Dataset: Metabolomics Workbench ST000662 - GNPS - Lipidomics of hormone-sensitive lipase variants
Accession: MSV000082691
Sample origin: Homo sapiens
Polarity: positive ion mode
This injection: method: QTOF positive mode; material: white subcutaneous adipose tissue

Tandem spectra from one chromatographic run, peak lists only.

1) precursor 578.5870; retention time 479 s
83.087 [1]
95.087 [1]
97.102 [1]
266.285 [59]
284.295 [12]
312.327 [22]
560.577 [61]
561.561 [1]
576.761 [2]
578.582 [100]

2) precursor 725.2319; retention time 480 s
59.063 [7]
313.281 [6]
343.193 [9]
361.269 [4]
362.280 [4]
425.331 [18]
426.328 [25]
451.343 [25]
452.348 [38]
454.369 [4]
577.520 [13]
578.525 [77]
580.529 [7]
627.530 [8]
643.525 [100]
643.585 [4]
665.476 [5]
665.506 [4]
666.480 [5]
667.526 [23]
707.614 [6]
725.231 [45]

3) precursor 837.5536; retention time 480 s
217.017 [9]
642.585 [2]
643.526 [30]
643.580 [13]
654.615 [49]
778.609 [100]
835.028 [3]
837.557 [14]

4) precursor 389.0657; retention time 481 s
114.953 [1]
116.969 [35]
134.979 [5]
152.989 [3]
195.036 [100]
329.007 [2]
371.056 [16]
389.067 [6]

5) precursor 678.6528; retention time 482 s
59.064 [25]
263.235 [3]
379.284 [11]
381.300 [43]
383.316 [6]
407.315 [30]
435.351 [2]
461.360 [4]
463.375 [4]
489.393 [21]
491.409 [32]
517.426 [4]
545.456 [2]
573.488 [31]
601.525 [3]
602.588 [4]
618.181 [4]
619.193 [2]
643.534 [2]
661.542 [11]
667.524 [2]
678.648 [100]

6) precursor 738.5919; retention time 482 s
239.238 [2]
265.251 [2]
313.273 [2]
437.324 [3]
438.325 [3]
439.341 [65]
464.343 [3]
465.358 [92]
467.372 [5]
479.374 [3]
493.388 [4]
523.474 [2]
549.490 [5]
551.503 [5]
563.506 [2]
577.519 [100]
578.519 [5]
579.525 [15]
605.543 [6]
720.624 [3]
721.591 [5]
736.279 [2]

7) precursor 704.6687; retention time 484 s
59.063 [15]
59.084 [2]
184.075 [7]
185.080 [2]
407.325 [1]
489.396 [3]
517.422 [2]
628.600 [8]
646.581 [1]
668.594 [1]
669.571 [2]
686.551 [1]
687.529 [1]
687.573 [2]
704.667 [100]

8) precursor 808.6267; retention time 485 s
184.074 [5]
223.133 [4]
389.306 [52]
420.325 [22]
507.368 [9]
508.373 [3]
509.379 [7]
517.393 [5]
534.391 [3]
535.399 [100]
551.504 [37]
563.431 [6]
571.179 [3]
577.515 [8]
579.533 [3]
614.178 [10]
615.185 [8]
667.604 [13]
721.600 [3]
773.651 [14]
791.642 [10]
806.028 [3]

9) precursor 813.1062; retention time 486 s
184.073 [71]
491.374 [14]
493.382 [13]
517.381 [3]
517.408 [8]
521.450 [4]
522.379 [4]
531.391 [4]
601.516 [11]
616.173 [5]
617.175 [10]
617.204 [8]
618.181 [41]
618.210 [3]
619.004 [4]
619.185 [100]
619.241 [3]
628.534 [11]
795.674 [11]
810.707 [3]
811.113 [3]
813.114 [18]

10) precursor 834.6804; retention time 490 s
223.133 [2]
361.274 [8]
467.373 [1]
474.371 [6]
493.389 [1]
517.389 [1]
533.385 [1]
535.399 [20]
543.404 [1]
561.415 [32]
563.431 [1]
577.520 [20]
605.549 [1]
614.623 [1]
632.632 [1]
693.619 [3]
747.613 [1]
799.650 [4]
805.140 [1]
817.656 [5]
832.033 [1]
834.675 [100]

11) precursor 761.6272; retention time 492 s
179.144 [1]
184.074 [7]
185.075 [1]
277.217 [7]
435.314 [1]
467.409 [12]
479.375 [2]
504.374 [1]
505.387 [10]
519.402 [1]
523.476 [3]
533.423 [9]
551.512 [1]
561.451 [11]
577.522 [1]
589.481 [4]
603.536 [2]
619.603 [1]
620.609 [5]
701.564 [1]
743.631 [2]
761.621 [100]

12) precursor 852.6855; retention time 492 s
184.073 [38]
227.127 [4]
239.236 [4]
277.215 [17]
465.358 [3]
523.472 [87]
561.451 [98]
579.466 [4]
579.528 [5]
589.483 [78]
617.183 [4]
669.634 [14]
693.566 [100]
734.632 [3]
793.626 [30]
799.680 [9]
817.692 [97]
834.719 [6]
835.703 [4]
850.012 [6]

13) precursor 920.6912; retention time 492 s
275.201 [8]
293.211 [8]
313.274 [10]
337.275 [7]
467.373 [14]
491.373 [21]
493.389 [8]
505.387 [13]
529.390 [13]
575.503 [100]
577.519 [45]
603.463 [22]
605.478 [15]
621.472 [13]
623.490 [19]
629.476 [42]
647.487 [34]
649.501 [7]
785.628 [13]
867.706 [38]
885.717 [74]
903.725 [33]

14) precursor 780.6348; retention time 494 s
465.393 [1]
467.409 [3]
479.374 [3]
480.378 [8]
481.354 [34]
493.426 [5]
505.390 [2]
506.393 [6]
507.369 [37]
509.421 [1]
521.455 [1]
535.437 [4]
537.456 [2]
563.466 [6]
577.518 [26]
578.522 [1]
579.527 [2]
591.499 [3]
605.541 [2]
745.632 [4]
763.638 [7]
780.643 [100]

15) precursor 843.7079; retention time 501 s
184.073 [2]
195.036 [3]
277.216 [5]
351.253 [1]
463.342 [1]
543.404 [2]
544.410 [3]
545.421 [1]
546.422 [2]
549.489 [24]
561.452 [11]
587.467 [25]
589.483 [13]
601.516 [1]
602.525 [2]
615.497 [13]
719.582 [3]
729.610 [1]
825.699 [8]
826.662 [7]
841.021 [1]
843.707 [100]

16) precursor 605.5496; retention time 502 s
57.074 [1]
71.089 [1]
81.072 [1]
83.087 [1]
95.088 [1]
109.103 [1]
121.102 [1]
135.118 [1]
247.242 [1]
252.269 [2]
253.273 [2]
264.269 [23]
265.272 [22]
267.268 [1]
282.280 [4]
283.283 [4]
293.212 [2]
341.360 [1]
575.596 [2]
587.597 [9]
603.650 [2]
605.556 [100]

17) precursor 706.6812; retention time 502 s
59.065 [17]
184.075 [1]
264.269 [1]
381.298 [1]
383.318 [1]
409.332 [1]
435.346 [2]
463.379 [5]
491.412 [4]
517.424 [1]
519.449 [1]
612.613 [1]
630.618 [4]
648.636 [1]
704.444 [1]
706.682 [100]

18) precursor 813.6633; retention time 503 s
179.144 [1]
184.073 [6]
275.202 [1]
277.217 [6]
512.407 [1]
519.442 [12]
521.457 [2]
531.404 [3]
533.421 [8]
557.420 [2]
559.434 [5]
575.503 [1]
585.452 [1]
587.468 [3]
613.483 [16]
615.500 [1]
628.538 [1]
771.612 [1]
778.664 [1]
795.668 [1]
811.076 [1]
813.662 [100]

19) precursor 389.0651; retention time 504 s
116.969 [33]
134.979 [6]
152.989 [3]
195.036 [100]
329.008 [2]
371.054 [17]
389.065 [6]

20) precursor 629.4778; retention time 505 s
236.238 [1]
264.269 [1]
275.201 [1]
291.196 [1]
292.289 [1]
293.211 [13]
327.291 [1]
328.292 [1]
341.305 [1]
342.310 [1]
361.273 [1]
594.552 [3]
611.472 [1]
627.529 [1]
627.554 [1]
629.477 [100]

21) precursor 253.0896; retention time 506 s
59.065 [50]
88.938 [4]
114.953 [4]
116.969 [96]
134.979 [8]
152.989 [4]
195.036 [100]
253.089 [9]

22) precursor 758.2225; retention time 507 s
147.065 [4]
184.073 [3]
207.032 [3]
221.084 [7]
266.999 [2]
281.051 [31]
295.103 [2]
299.061 [2]
324.987 [1]
326.965 [3]
341.018 [14]
355.070 [11]
359.028 [1]
369.123 [1]
400.985 [1]
415.036 [11]
429.088 [17]
475.004 [1]
503.107 [25]
741.196 [1]
755.810 [2]
758.220 [100]

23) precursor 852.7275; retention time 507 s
277.216 [4]
293.211 [4]
294.215 [3]
439.341 [14]
467.372 [6]
479.372 [10]
507.403 [5]
523.472 [37]
524.476 [7]
525.477 [7]
561.451 [21]
577.445 [5]
578.449 [12]
579.453 [17]
589.482 [14]
605.475 [3]
606.481 [7]
607.484 [11]
799.680 [5]
817.689 [15]
835.692 [7]
852.721 [100]

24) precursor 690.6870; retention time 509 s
59.064 [17]
203.177 [1]
269.227 [1]
287.237 [2]
361.274 [3]
369.337 [11]
389.305 [1]
490.396 [1]
517.429 [1]
546.484 [1]
575.500 [2]
588.606 [1]
589.607 [3]
602.539 [1]
630.534 [1]
631.178 [1]
632.627 [3]
655.563 [1]
672.569 [1]
673.575 [4]
688.503 [1]
690.685 [100]

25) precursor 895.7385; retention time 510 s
277.216 [3]
339.289 [1]
499.378 [1]
517.427 [1]
575.497 [1]
595.469 [1]
599.505 [1]
601.519 [11]
603.533 [1]
613.481 [21]
615.498 [13]
617.511 [1]
631.494 [1]
639.496 [1]
771.613 [2]
781.632 [5]
795.646 [1]
855.670 [1]
860.722 [1]
877.726 [13]
892.901 [1]
895.736 [100]

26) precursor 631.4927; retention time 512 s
250.253 [2]
251.257 [1]
262.253 [21]
263.257 [17]
264.270 [1]
265.253 [1]
275.201 [2]
280.264 [3]
281.267 [2]
293.212 [19]
294.216 [1]
369.393 [1]
601.610 [2]
613.483 [1]
613.609 [7]
629.497 [1]
629.628 [1]
631.492 [100]

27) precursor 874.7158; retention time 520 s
547.472 [11]
549.488 [5]
575.430 [3]
575.503 [4]
577.443 [4]
577.517 [4]
579.525 [3]
580.529 [2]
591.485 [4]
592.477 [6]
601.443 [4]
601.519 [4]
603.462 [4]
617.503 [6]
618.504 [7]
629.476 [8]
632.495 [3]
743.582 [3]
839.682 [15]
856.732 [4]
857.685 [7]
874.724 [100]

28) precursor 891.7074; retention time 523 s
293.211 [4]
294.214 [2]
563.502 [5]
564.506 [10]
577.518 [1]
587.466 [2]
591.461 [6]
592.466 [10]
597.488 [3]
599.502 [6]
605.476 [2]
606.480 [4]
609.451 [2]
611.466 [11]
613.481 [5]
617.475 [4]
618.480 [6]
631.493 [6]
632.496 [14]
856.712 [4]
874.722 [7]
891.715 [100]

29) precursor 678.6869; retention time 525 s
59.064 [16]
292.297 [1]
390.310 [3]
485.126 [2]
560.167 [3]
580.531 [2]
616.170 [3]
616.201 [1]
617.181 [3]
618.185 [10]
619.186 [16]
620.634 [3]
642.631 [2]
643.587 [4]
660.622 [1]
660.660 [6]
661.445 [3]
661.598 [11]
661.684 [1]
676.362 [3]
676.520 [2]
678.686 [100]

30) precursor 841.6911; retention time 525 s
135.117 [1]
151.113 [1]
179.143 [2]
219.173 [1]
231.211 [1]
259.205 [1]
275.202 [1]
277.217 [15]
351.254 [1]
547.471 [37]
549.487 [4]
559.436 [13]
561.451 [22]
585.450 [4]
587.466 [21]
589.481 [1]
613.482 [33]
615.498 [7]
717.563 [1]
823.687 [1]
839.033 [1]
841.690 [100]

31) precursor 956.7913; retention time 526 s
557.420 [2]
559.437 [1]
575.503 [5]
577.517 [7]
578.524 [1]
601.520 [8]
602.524 [2]
603.532 [6]
627.535 [3]
629.546 [2]
637.484 [1]
639.499 [11]
641.514 [5]
657.504 [2]
665.514 [9]
821.664 [2]
839.678 [1]
903.744 [10]
921.753 [21]
938.768 [3]
939.759 [2]
956.787 [100]

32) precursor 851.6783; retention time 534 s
275.202 [9]
523.472 [39]
524.475 [65]
536.477 [9]
549.486 [11]
559.437 [9]
560.438 [14]
560.473 [8]
562.489 [10]
573.486 [8]
574.489 [12]
575.500 [9]
577.444 [26]
578.450 [59]
578.522 [8]
588.471 [19]
595.469 [8]
605.476 [15]
606.480 [36]
720.584 [14]
816.687 [100]
834.692 [35]

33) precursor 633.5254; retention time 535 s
264.269 [41]
265.271 [36]
275.202 [8]
276.204 [6]
277.210 [9]
282.280 [7]
283.284 [6]
293.211 [100]
294.215 [98]
295.219 [52]
498.148 [12]
556.151 [5]
571.179 [15]
615.496 [12]
615.628 [15]
616.176 [14]
616.637 [7]
631.497 [14]

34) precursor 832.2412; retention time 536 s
184.073 [8]
221.084 [5]
266.998 [2]
281.051 [9]
295.104 [1]
341.017 [3]
355.070 [24]
400.985 [1]
415.036 [3]
429.087 [4]
503.107 [4]
521.141 [1]
521.457 [1]
533.417 [2]
559.434 [1]
575.497 [2]
577.125 [2]
594.165 [3]
638.155 [7]
797.666 [1]
815.680 [2]
832.239 [100]

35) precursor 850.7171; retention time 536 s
523.471 [17]
533.455 [4]
535.471 [6]
547.471 [4]
549.487 [6]
551.433 [4]
551.494 [8]
559.435 [4]
559.470 [5]
561.487 [9]
563.501 [7]
573.485 [6]
575.503 [7]
577.445 [15]
577.516 [10]
587.481 [5]
605.477 [9]
656.633 [4]
815.704 [26]
832.719 [3]
833.700 [11]
850.721 [100]

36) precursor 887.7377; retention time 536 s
293.212 [16]
573.488 [6]
574.492 [13]
575.503 [3]
576.507 [6]
577.519 [47]
587.467 [3]
588.471 [5]
589.483 [16]
590.487 [29]
592.502 [5]
599.503 [4]
600.507 [11]
605.478 [58]
614.486 [3]
615.498 [6]
616.503 [13]
631.493 [100]
852.714 [4]
869.723 [22]
870.724 [15]
887.742 [70]

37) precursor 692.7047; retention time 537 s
59.064 [17]
266.279 [1]
577.518 [3]
632.182 [3]
633.169 [3]
634.646 [1]
634.663 [1]
657.572 [1]
690.529 [1]
692.701 [100]

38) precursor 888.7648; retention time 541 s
571.472 [13]
573.487 [16]
575.502 [38]
576.507 [4]
577.515 [12]
588.470 [5]
589.481 [26]
590.486 [8]
591.496 [31]
597.488 [17]
599.501 [7]
601.518 [35]
603.529 [5]
614.486 [6]
615.496 [22]
617.508 [8]
632.496 [7]
835.717 [6]
853.728 [100]
870.727 [9]
871.731 [24]
888.758 [80]

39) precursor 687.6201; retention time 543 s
392.316 [2]
393.320 [2]
412.350 [6]
413.352 [7]
414.357 [5]
439.378 [2]
440.382 [4]
441.386 [10]
442.388 [9]
468.414 [7]
469.417 [14]
470.419 [13]
496.446 [3]
497.449 [6]
498.445 [6]
523.464 [2]
524.472 [2]
525.480 [3]
526.482 [6]
659.613 [6]
669.543 [3]
687.623 [100]

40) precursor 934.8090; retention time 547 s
277.217 [6]
491.374 [3]
493.388 [6]
495.403 [6]
533.419 [6]
535.435 [6]
575.502 [2]
577.517 [3]
589.481 [4]
603.534 [2]
605.549 [34]
615.497 [32]
617.513 [26]
633.505 [2]
635.518 [3]
643.528 [5]
775.643 [9]
799.679 [3]
881.759 [11]
899.768 [38]
917.724 [8]
934.801 [100]

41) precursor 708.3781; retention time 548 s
123.121 [23]
337.273 [30]
407.313 [37]
409.331 [76]
411.346 [73]
411.383 [51]
428.364 [40]
435.352 [40]
463.384 [22]
491.410 [100]
493.416 [32]
495.435 [24]
519.442 [64]
523.474 [55]
603.525 [56]
619.164 [27]
648.168 [57]
672.659 [38]
673.612 [69]
690.681 [60]
691.613 [43]
708.368 [39]

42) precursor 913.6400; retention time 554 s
277.217 [8]
278.220 [4]
575.503 [3]
576.507 [5]
591.497 [3]
592.499 [5]
599.502 [3]
600.506 [5]
601.519 [11]
602.523 [22]
603.535 [8]
604.538 [11]
613.483 [23]
614.487 [47]
615.498 [15]
616.501 [29]
631.491 [5]
639.496 [3]
640.501 [7]
878.731 [10]
895.740 [7]
896.742 [100]

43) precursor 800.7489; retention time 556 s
502.498 [3]
503.411 [5]
505.425 [6]
507.443 [3]
518.493 [10]
520.508 [28]
522.524 [12]
536.505 [3]
538.519 [9]
540.537 [4]
543.443 [3]
544.508 [4]
546.527 [3]
557.458 [2]
562.518 [2]
576.509 [3]
577.507 [4]
597.493 [2]
599.505 [4]
782.738 [24]
783.648 [6]
800.746 [100]

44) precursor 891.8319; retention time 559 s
574.489 [11]
575.502 [25]
576.505 [43]
577.516 [29]
578.520 [45]
579.523 [10]
580.527 [8]
590.484 [10]
591.495 [61]
592.500 [100]
593.508 [12]
594.513 [16]
601.518 [9]
602.521 [16]
603.533 [26]
604.536 [55]
616.500 [9]
617.509 [41]
618.514 [68]
620.530 [15]
856.746 [41]
874.749 [60]

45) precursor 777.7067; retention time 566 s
479.408 [74]
480.412 [100]
481.425 [43]
482.429 [62]
494.492 [36]
495.495 [56]
504.412 [50]
506.427 [30]
517.422 [46]
518.428 [91]
519.439 [40]
520.444 [74]
520.508 [30]
521.512 [61]
522.523 [41]
523.528 [85]
541.536 [30]
560.475 [76]
562.491 [72]
576.507 [73]
759.740 [93]
760.652 [44]

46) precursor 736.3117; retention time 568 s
431.288 [9]
437.361 [30]
439.378 [55]
463.340 [12]
463.378 [25]
465.394 [28]
491.404 [36]
493.425 [28]
495.446 [7]
519.440 [100]
521.454 [36]
547.476 [23]
549.483 [22]
575.502 [17]
617.175 [7]
618.185 [17]
676.236 [12]
701.566 [11]
701.604 [11]
718.711 [12]
719.599 [8]
734.305 [7]

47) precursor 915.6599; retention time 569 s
195.035 [4]
277.216 [9]
278.220 [4]
577.517 [5]
578.522 [10]
601.516 [12]
602.521 [24]
603.532 [11]
604.536 [25]
606.551 [4]
613.480 [7]
614.485 [15]
615.497 [33]
616.501 [66]
617.511 [12]
618.515 [25]
641.509 [3]
642.517 [8]
880.744 [12]
897.754 [4]
898.756 [100]
915.653 [4]

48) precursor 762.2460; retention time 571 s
184.073 [100]
453.393 [42]
465.391 [65]
467.411 [40]
479.411 [33]
481.424 [40]
489.396 [54]
491.410 [33]
493.425 [89]
506.497 [28]
507.440 [50]
509.452 [27]
517.425 [47]
519.443 [43]
520.508 [31]
521.454 [41]
535.473 [79]
545.459 [57]
547.474 [53]
563.502 [44]
575.506 [42]
577.511 [26]

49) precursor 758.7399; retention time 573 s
184.073 [15]
236.237 [7]
264.270 [31]
280.265 [2]
474.466 [5]
502.497 [21]
516.406 [1]
530.424 [1]
530.528 [2]
536.476 [1]
558.463 [2]
756.240 [1]
758.736 [100]

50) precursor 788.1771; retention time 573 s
184.073 [69]
467.408 [76]
469.415 [27]
489.389 [28]
491.413 [64]
493.421 [73]
515.409 [33]
517.425 [32]
520.441 [30]
521.455 [96]
523.467 [23]
523.480 [31]
543.439 [31]
545.460 [28]
549.482 [100]
551.495 [29]
571.471 [36]
573.485 [25]
575.506 [39]
577.513 [27]
603.535 [41]
771.654 [73]

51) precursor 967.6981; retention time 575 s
116.969 [5]
195.036 [100]
602.523 [2]
603.534 [4]
604.539 [7]
605.543 [2]
619.530 [3]
620.532 [4]
621.490 [4]
622.490 [6]
646.489 [3]
647.500 [3]
648.504 [5]
652.538 [2]
654.555 [2]
666.516 [3]
667.527 [5]
668.533 [12]
670.547 [2]
932.778 [5]
949.786 [3]
950.785 [33]

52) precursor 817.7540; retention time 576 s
261.222 [16]
517.424 [46]
518.427 [62]
519.439 [84]
520.442 [100]
521.453 [58]
522.458 [74]
543.440 [25]
544.444 [43]
545.455 [47]
546.458 [69]
548.475 [22]
571.471 [25]
572.474 [49]
573.486 [39]
574.489 [62]
599.502 [73]
600.505 [97]
601.519 [23]
602.519 [50]
782.672 [28]
800.681 [74]

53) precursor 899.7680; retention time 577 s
135.117 [1]
179.143 [5]
277.217 [13]
305.247 [1]
339.290 [1]
351.253 [1]
577.518 [2]
589.482 [3]
601.517 [1]
603.533 [3]
605.550 [37]
615.498 [36]
616.503 [1]
617.513 [34]
619.528 [1]
643.528 [6]
896.910 [1]
897.703 [1]
897.739 [1]
899.763 [100]

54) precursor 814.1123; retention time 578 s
184.073 [19]
261.222 [15]
317.245 [23]
493.420 [30]
495.440 [41]
515.403 [26]
517.423 [59]
519.437 [46]
521.454 [47]
525.478 [22]
527.411 [20]
541.427 [21]
543.440 [38]
547.467 [18]
549.475 [18]
573.483 [18]
575.502 [42]
577.522 [21]
599.500 [64]
781.681 [17]
797.665 [71]
799.682 [100]

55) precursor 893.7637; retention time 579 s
571.472 [9]
572.476 [16]
573.487 [17]
574.490 [29]
577.519 [35]
578.522 [59]
591.498 [5]
592.502 [10]
593.513 [32]
594.517 [57]
595.472 [6]
596.475 [13]
597.487 [6]
598.491 [12]
600.505 [5]
606.554 [4]
619.529 [59]
620.532 [100]
621.488 [5]
622.491 [13]
876.731 [26]
893.767 [64]

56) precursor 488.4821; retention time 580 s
151.077 [4]
164.082 [3]
165.092 [14]
166.095 [4]
176.080 [2]
177.091 [3]
178.092 [2]
189.091 [4]
191.109 [2]
203.106 [11]
204.112 [7]
205.121 [4]
206.126 [3]
217.121 [5]
231.141 [2]
232.142 [3]
250.253 [39]
252.270 [2]
427.359 [2]
428.363 [100]
446.371 [26]
488.483 [39]

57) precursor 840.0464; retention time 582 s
293.230 [7]
311.236 [9]
313.267 [8]
495.441 [100]
521.453 [17]
523.468 [7]
548.472 [10]
550.499 [8]
551.506 [9]
565.472 [9]
566.482 [22]
567.442 [24]
578.514 [9]
579.522 [19]
580.530 [21]
595.472 [9]
623.503 [23]
808.674 [7]
822.722 [22]
823.685 [25]
826.699 [26]
826.761 [22]

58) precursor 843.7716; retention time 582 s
261.222 [15]
522.460 [11]
543.440 [18]
544.444 [32]
545.456 [63]
546.458 [90]
547.470 [72]
548.474 [100]
549.485 [10]
550.491 [16]
570.459 [17]
571.471 [31]
572.474 [57]
573.487 [11]
574.490 [24]
597.487 [45]
598.490 [86]
599.503 [21]
600.505 [47]
626.522 [9]
808.689 [23]
826.699 [83]

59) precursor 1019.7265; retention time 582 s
116.967 [5]
195.036 [81]
311.257 [7]
337.274 [5]
545.458 [5]
547.470 [36]
571.472 [19]
573.490 [46]
575.503 [6]
577.518 [63]
578.523 [8]
579.531 [25]
591.495 [33]
593.512 [55]
595.472 [21]
597.489 [14]
605.550 [12]
619.530 [100]
621.489 [14]
647.505 [15]
649.533 [5]
1019.724 [73]

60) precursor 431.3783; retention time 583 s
116.969 [18]
134.979 [3]
137.096 [2]
151.075 [3]
164.083 [2]
165.091 [13]
166.095 [7]
167.070 [10]
167.096 [3]
177.092 [2]
179.107 [2]
193.086 [1]
195.036 [48]
205.121 [2]
206.124 [1]
207.101 [2]
221.117 [2]
237.083 [71]
403.353 [3]
413.337 [2]
413.376 [2]
431.375 [100]
